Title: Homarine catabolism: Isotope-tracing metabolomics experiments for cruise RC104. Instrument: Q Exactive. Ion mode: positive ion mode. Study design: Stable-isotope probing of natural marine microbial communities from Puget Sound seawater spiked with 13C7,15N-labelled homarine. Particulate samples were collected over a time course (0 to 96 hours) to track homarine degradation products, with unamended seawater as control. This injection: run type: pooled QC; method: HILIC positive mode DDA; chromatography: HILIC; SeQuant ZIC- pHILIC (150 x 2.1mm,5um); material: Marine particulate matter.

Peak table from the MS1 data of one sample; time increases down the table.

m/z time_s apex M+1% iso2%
552.0596 637 2.8e5 - -
255.1071 637 1.6e5 - -
550.0627 637 9.8e4 - -
300.1649 637 8.9e4 - -
553.0582 639 2.5e5 - -
342.0439 639 1.6e5 - -
195.0763 639 1.4e5 9 -
391.0529 639 9.1e4 - -
194.0096 640 9.2e5 - -
338.0497 640 4.9e5 - -
219.9599 640 1.1e5 - -
873.0741 640 1.0e5 - -
86.0843 640 8.5e4 - -
287.0436 640 7.8e4 - -
122.0965 642 6.0e5 - -
85.0765 642 5.6e5 - -
336.0527 642 2.4e5 - -
205.9862 642 1.2e5 - -
217.9628 642 7.6e4 - -
875.0713 642 7.2e4 - -
183.9833 644 1.4e5 13 -
90.0554 648 8.8e4 - -
170.9935 651 1.8e5 14 74
164.9597 651 1.2e5 - -
176.1280 652 8.0e5 8 -
196.0067 657 6.9e5 4 24
207.9833 657 1.3e5 - -
190.1072 659 1.2e5 12 -
159.0763 661 1.2e6 7 -
247.0575 661 4.9e5 7 2
192.1228 661 1.0e5 13 -
156.0323 662 2.4e5 - -
115.9576 662 8.2e4 - -
162.0759 664 1.5e5 12 -
252.1438 665 7.5e6 11 1
169.0931 665 3.9e5 - -
152.9830 665 3.4e5 - -
154.9801 665 2.4e5 - -
168.0897 665 9.4e4 - -
347.1444 666 8.9e4 - -
158.9809 668 1.4e5 - -
166.9567 668 1.2e5 13 -
176.0916 668 1.2e5 9 -
112.0952 668 1.2e5 - -
200.0074 669 1.8e5 - -
195.0103 669 1.1e5 - -
168.9605 669 8.7e4 - -
111.0919 671 1.7e6 - -
156.9839 671 4.2e5 - -
211.9841 673 9.6e4 - -
198.0104 674 6.1e5 - -
209.9870 674 1.4e5 - -
289.9291 674 1.1e5 - -
287.9320 675 8.4e4 - -
179.0734 677 3.0e6 8 5
117.0547 677 2.2e5 5 -
94.5459 677 2.2e5 - -
291.9263 678 7.9e4 - -
186.0274 680 7.7e4 - -
182.0328 681 1.6e6 6 45
141.0063 681 5.3e5 12 36
183.0337 681 1.8e5 - -
159.0169 681 1.7e5 15 41
245.1129 682 2.0e6 11 1
166.0460 682 6.3e5 - -
90.0554 682 2.6e5 - -
104.1073 684 1.3e6 5 -
90.0918 684 6.8e5 - -
198.9968 684 1.3e5 22 59
193.0528 685 1.8e5 8 5
120.0656 685 1.1e5 - -
258.1098 686 2.3e6 9 1
132.0767 686 9.9e5 4 -
60.0644 689 1.3e5 - -
166.0708 689 9.0e4 - -
90.0554 690 5.4e5 - -
104.0709 690 2.5e5 - -
165.0639 690 7.9e4 - -
159.0763 691 8.2e5 6 -
125.0379 692 1.8e6 - -
209.0477 692 7.9e5 7 5
82.0143 692 3.6e5 - -
62.0607 692 1.5e5 - -
148.0425 692 1.2e5 - -
124.0376 692 9.0e4 - -
126.0219 694 5.1e5 2 5
124.0436 694 5.1e5 - -
183.0283 694 2.6e5 - -
230.0442 694 7.2e4 15 -
115.1231 697 3.6e5 - -
312.9999 697 2.7e5 - -
130.0470 697 9.7e4 - -
314.9974 697 8.3e4 - -
225.0205 698 1.6e5 - -
181.0307 699 9.7e5 - -
269.0102 702 9.3e4 - -
125.0445 702 9.2e4 - -
164.0667 704 8.7e6 6 15
165.0676 704 1.1e6 - -
199.0413 704 1.5e5 - -
333.1288 705 8.6e5 15 1
239.0211 705 1.7e5 - -
114.5585 708 1.6e5 - -
147.0763 709 9.7e5 5 1
130.0498 709 5.9e5 5 -
146.0922 709 7.2e4 - -
84.0449 710 1.2e5 - -
132.1019 712 9.3e4 - -
166.0460 714 7.6e5 - -
104.0709 719 2.8e5 - -
360.1496 719 8.5e4 15 -
90.0554 723 1.2e5 - -
104.0709 730 6.2e5 5 -
86.0605 730 9.3e4 - -
216.0630 738 1.7e5 14 -
76.0399 738 7.9e4 - -
106.0502 739 1.4e5 - -
154.0741 741 2.2e5 - -
252.0826 741 1.3e5 8 -
211.0562 741 1.1e5 12 -
148.0603 742 3.3e6 6 1
130.0499 742 6.6e5 7 1
84.0449 742 4.1e5 6 3
153.0771 742 1.8e5 - -
149.0574 742 1.5e5 19 13
102.0553 742 1.4e5 7 -
163.1327 746 1.5e5 - -
318.1117 746 9.9e4 15 -
259.1472 749 2.2e5 - -
141.0003 749 8.9e4 - -
336.0954 752 1.1e5 13 -
176.1028 752 8.6e4 - -
119.0686 752 7.2e4 - -
184.0732 757 1.2e6 - -
134.0447 768 1.7e5 - -
139.0178 773 2.7e6 4 -
180.0443 773 4.0e5 - -
199.0413 775 1.2e5 - -
434.1865 778 8.3e4 16 -
197.0083 805 4.0e5 - -
166.0460 816 7.1e5 - -
135.0474 823 3.3e5 - -
118.0864 823 2.5e5 - -
166.0460 824 7.3e5 - -
116.0021 827 9.2e4 - -
231.9827 837 1.1e5 - -
237.9871 838 7.4e4 - -
166.0460 843 7.0e5 - -
102.0342 848 1.4e5 - -
155.9817 852 1.9e5 13 -
122.0064 858 1.6e5 - -
339.2638 859 8.2e4 23 -
224.9789 869 7.4e4 - -
215.0807 870 1.0e5 - -
204.9947 871 1.7e5 - -
102.0341 880 1.7e5 - -
137.9830 880 1.4e5 - -
133.0277 881 9.3e6 0 5
248.0213 881 5.6e6 0 8
202.9969 881 1.9e6 4 11
218.9745 881 4.5e5 5 6
292.9416 881 4.5e5 2 11
481.9029 881 2.6e5 - -
95.0442 881 2.3e5 - -
294.9747 881 2.3e5 11 -
333.9681 881 2.1e5 5 11
203.9978 881 2.1e5 - -
111.0393 881 1.2e5 - -
711.8905 881 9.0e4 - -
338.3412 881 8.9e4 31 -
222.0082 881 8.4e4 - -
134.0270 881 7.7e4 - -
244.0234 882 2.6e6 4 12
363.0150 882 1.4e6 - -
465.9253 882 1.4e6 13 28
276.9642 882 1.3e6 12 15
593.0028 882 1.2e6 5 19
230.9948 882 1.1e6 - -
391.9578 882 1.1e6 14 21
478.0090 882 9.8e5 4 17
707.9966 882 6.4e5 10 26
580.9192 882 5.6e5 16 34
350.9314 882 4.9e5 14 22
695.9129 882 4.4e5 19 37
366.9090 882 3.2e5 - -
245.0242 882 2.9e5 16 9
822.9904 882 2.5e5 23 28
365.0110 882 2.2e5 - -
810.9067 882 2.1e5 24 44
144.9820 882 1.8e5 - -
368.9420 882 1.5e5 13 21
596.8967 882 1.4e5 - -
232.9906 882 1.1e5 - -
82.5376 882 9.5e4 - -
134.0247 882 8.4e4 - -
260.0009 883 7.0e5 - -
317.9906 883 6.3e5 13 16
407.9354 883 1.3e5 - -
122.5472 883 9.9e4 - -
236.9850 883 9.8e4 - -
